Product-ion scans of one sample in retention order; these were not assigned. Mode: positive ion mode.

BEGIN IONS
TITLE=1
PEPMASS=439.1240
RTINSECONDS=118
127.0379 13
151.0392 100
152.0436 7
169.0508 15
193.0501 3
217.0497 3
295.0835 10
313.0934 13
437.2381 5
END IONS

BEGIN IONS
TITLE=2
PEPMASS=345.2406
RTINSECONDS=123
81.0329 33
107.0869 15
116.0717 15
119.0842 33
125.0573 54
135.1180 20
180.0636 13
181.0515 18
203.1796 14
215.1384 17
221.1168 13
243.1736 100
259.0787 13
345.2422 36
END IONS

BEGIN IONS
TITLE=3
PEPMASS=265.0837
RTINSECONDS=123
128.0702 15
135.0457 18
145.0274 41
157.0684 17
159.0791 15
174.0537 19
177.0552 96
189.0900 20
220.1043 18
231.1012 17
234.0696 21
248.1275 22
249.1110 94
265.0812 100
END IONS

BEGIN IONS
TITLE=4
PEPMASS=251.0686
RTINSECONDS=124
80.9827 5
81.0701 6
99.0796 4
107.0847 8
129.0652 6
135.1179 4
161.0569 6
179.0688 3
185.0423 5
211.9735 3
233.1165 3
243.0986 5
249.0268 6
251.0685 100
END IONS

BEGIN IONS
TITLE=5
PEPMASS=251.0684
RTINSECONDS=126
93.0692 7
98.9755 8
107.0849 6
115.0553 5
133.1008 5
153.0951 4
182.9983 8
188.0780 8
195.0671 4
201.0124 4
229.0914 5
232.1059 4
249.0367 4
251.0689 100
END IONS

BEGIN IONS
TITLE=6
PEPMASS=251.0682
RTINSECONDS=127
107.0844 7
129.0692 5
135.0881 4
135.1169 6
144.0581 6
145.0167 7
158.9951 5
182.9990 5
187.0438 4
195.0624 8
215.1074 4
216.1122 5
233.1175 9
251.0672 100
END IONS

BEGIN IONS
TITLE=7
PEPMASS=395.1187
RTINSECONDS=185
85.0284 9
98.9752 12
116.9822 8
147.0417 16
148.0470 10
153.0192 60
201.0097 8
203.0212 11
213.0085 10
219.0206 9
225.0093 9
273.0771 100
274.0806 24
365.0764 18
END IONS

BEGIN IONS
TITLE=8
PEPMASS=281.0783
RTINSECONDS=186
83.0508 14
95.0473 12
102.9951 18
115.0557 16
123.0438 10
125.0066 15
128.9833 15
177.0492 10
185.0487 13
188.0448 16
219.1772 10
263.2396 20
272.0963 19
281.0805 100
END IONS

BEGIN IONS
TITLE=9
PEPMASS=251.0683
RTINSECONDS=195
95.0460 13
109.0983 10
118.8851 13
141.0263 12
145.1033 11
154.0756 11
159.1198 10
191.0729 10
194.0914 12
195.0632 17
200.0478 12
221.0657 10
237.0708 10
251.0697 100
END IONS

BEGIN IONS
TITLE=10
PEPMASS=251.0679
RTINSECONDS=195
105.0349 10
111.0054 5
120.0858 5
153.0801 5
161.0182 5
162.0170 5
175.0394 6
188.0818 6
195.0639 12
205.1271 7
219.7694 6
233.1138 6
233.1508 5
251.0679 100
END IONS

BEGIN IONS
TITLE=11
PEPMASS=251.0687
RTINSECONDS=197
122.9744 4
128.0410 7
137.0578 7
154.1164 5
160.9746 4
183.0792 6
188.0663 4
204.0930 6
207.0228 7
218.0893 8
222.0999 7
251.0690 100
END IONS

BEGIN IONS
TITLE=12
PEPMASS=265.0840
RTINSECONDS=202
122.0318 16
145.0090 21
146.0692 14
158.0190 17
159.0103 14
161.0650 17
165.0552 12
174.0560 14
177.0570 57
182.0305 14
190.0530 12
200.0463 13
230.9878 15
265.0855 100
END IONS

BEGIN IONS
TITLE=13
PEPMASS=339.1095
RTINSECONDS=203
81.0343 15
114.0655 13
121.1032 16
137.0594 14
145.0296 31
177.0549 100
228.0745 13
247.0966 13
255.0756 22
262.0627 20
279.1451 13
321.1048 15
322.1198 14
337.1154 19
END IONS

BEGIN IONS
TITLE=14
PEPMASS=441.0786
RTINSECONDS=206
121.0638 3
173.1355 3
177.0540 3
185.1129 6
200.0029 3
206.0745 4
229.0913 6
267.1111 3
291.0446 6
340.1264 3
390.0872 3
423.0651 5
439.2354 13
441.0819 100
END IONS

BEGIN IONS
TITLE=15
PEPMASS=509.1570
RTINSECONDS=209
177.0544 15
243.0527 8
251.0677 42
258.0742 8
265.0862 13
266.0867 9
269.0803 18
281.0782 100
282.0822 8
299.0873 16
300.0930 8
506.1223 7
507.1964 8
507.2177 8
END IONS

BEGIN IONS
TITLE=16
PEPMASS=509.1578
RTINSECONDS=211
145.0245 9
177.0558 48
178.0575 10
251.0670 48
259.0925 6
265.0836 11
269.0791 13
281.0801 100
282.0820 28
283.0899 7
299.0942 9
337.0560 14
507.2195 16
507.2580 6
END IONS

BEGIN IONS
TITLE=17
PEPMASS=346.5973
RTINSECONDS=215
81.0287 52
91.0529 22
107.0882 35
125.0570 69
137.1339 26
163.1513 35
178.0909 23
211.0775 31
227.0683 23
243.1029 33
243.1718 100
244.1765 28
253.0499 21
257.0846 19
END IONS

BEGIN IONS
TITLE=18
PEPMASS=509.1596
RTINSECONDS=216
148.0501 4
167.0726 4
177.0565 8
193.0847 5
251.0692 30
252.0742 8
265.0887 13
269.0791 13
281.0787 100
282.0824 15
299.0890 10
337.0998 6
506.2278 9
507.2080 14
END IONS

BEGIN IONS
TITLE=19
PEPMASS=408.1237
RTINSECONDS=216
120.0436 3
152.0151 2
160.0065 3
163.0518 3
178.0303 3
204.0363 5
219.0253 3
221.0384 17
222.0343 3
229.0943 3
247.0751 3
278.0657 6
324.0652 14
408.1236 100
END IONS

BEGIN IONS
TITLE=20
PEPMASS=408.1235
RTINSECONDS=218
152.0186 9
161.0585 10
167.0675 8
177.0562 7
192.0752 7
219.0302 13
221.0460 16
222.0380 10
229.0826 9
265.0853 8
276.1426 8
278.0545 7
305.0920 7
408.1245 100
END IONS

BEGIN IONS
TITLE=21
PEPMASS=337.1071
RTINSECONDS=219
137.0585 100
147.0457 42
151.1077 38
206.0692 59
262.0602 49
266.0927 38
275.1510 44
286.1029 57
293.0771 59
294.0891 49
304.0748 52
305.0787 63
306.0872 38
307.0887 40
END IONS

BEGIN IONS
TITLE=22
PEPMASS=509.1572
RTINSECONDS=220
137.0602 3
177.0585 4
251.0685 26
252.0719 7
265.0892 6
267.0909 5
269.0792 10
281.0793 100
282.0786 13
299.0895 33
410.1192 4
493.2134 5
506.3482 3
507.2193 15
END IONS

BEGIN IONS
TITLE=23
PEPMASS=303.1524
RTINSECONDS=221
126.0911 2
191.0768 2
197.0801 1
201.1648 1
209.0601 1
230.0892 1
256.1037 2
265.1084 6
274.1482 2
281.1484 2
288.1474 5
294.1474 11
297.1458 1
303.1524 100
END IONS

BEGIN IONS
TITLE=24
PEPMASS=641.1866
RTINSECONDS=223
163.0372 25
177.0543 6
201.0563 12
237.0890 7
265.0853 11
266.0962 7
293.0818 24
303.1545 11
307.0952 21
325.1082 100
326.1109 18
469.1505 7
487.1619 10
488.1696 9
END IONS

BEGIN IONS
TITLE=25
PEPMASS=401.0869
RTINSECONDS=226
105.0335 100
109.1016 6
135.1292 6
137.0581 5
143.0832 9
185.1348 10
223.1559 5
279.0491 7
280.0559 7
295.0932 8
335.1182 8
367.0697 5
371.1056 5
401.0904 6
END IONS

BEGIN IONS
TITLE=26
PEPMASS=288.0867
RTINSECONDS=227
135.1216 12
149.0247 4
200.1065 7
229.0854 48
230.0447 23
245.1501 4
248.0605 13
258.0412 16
266.0685 17
267.0367 6
273.0634 82
274.0712 10
275.0768 34
288.0893 100
END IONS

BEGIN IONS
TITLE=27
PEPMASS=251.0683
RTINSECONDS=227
105.0351 3
127.0350 3
133.0691 3
137.0937 3
137.1149 4
151.0740 4
157.1028 4
196.0677 3
197.0164 3
219.0975 4
227.0583 4
241.8158 3
249.1576 3
251.0692 100
END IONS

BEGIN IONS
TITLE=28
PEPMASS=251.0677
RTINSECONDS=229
97.1058 3
99.9858 3
113.0576 6
128.0453 3
155.8556 3
159.0404 3
171.1152 4
189.0534 3
195.0709 4
229.0541 4
232.0547 4
233.1182 6
249.0343 3
251.0670 100
END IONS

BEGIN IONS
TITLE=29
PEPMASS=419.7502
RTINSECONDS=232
86.0966 42
120.0817 38
191.0657 29
217.1308 46
253.1697 35
297.6902 68
298.1957 36
314.6801 29
346.2162 95
346.7216 35
363.2111 62
363.7044 31
405.7523 71
419.7523 100
END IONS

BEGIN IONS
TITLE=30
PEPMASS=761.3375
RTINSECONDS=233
133.0276 2
153.0175 3
175.0393 3
273.0839 3
325.1075 5
389.1587 2
389.6558 4
400.1958 2
472.2341 3
586.2742 3
676.3191 4
733.3408 7
734.3457 2
761.3387 100
END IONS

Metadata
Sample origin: Citrus sinensis
Instrument: maXis 4G
Preparation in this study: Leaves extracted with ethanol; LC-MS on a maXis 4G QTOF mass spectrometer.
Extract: ethanol
Material: leaf
Method: maXis 4G LC-MS
Project: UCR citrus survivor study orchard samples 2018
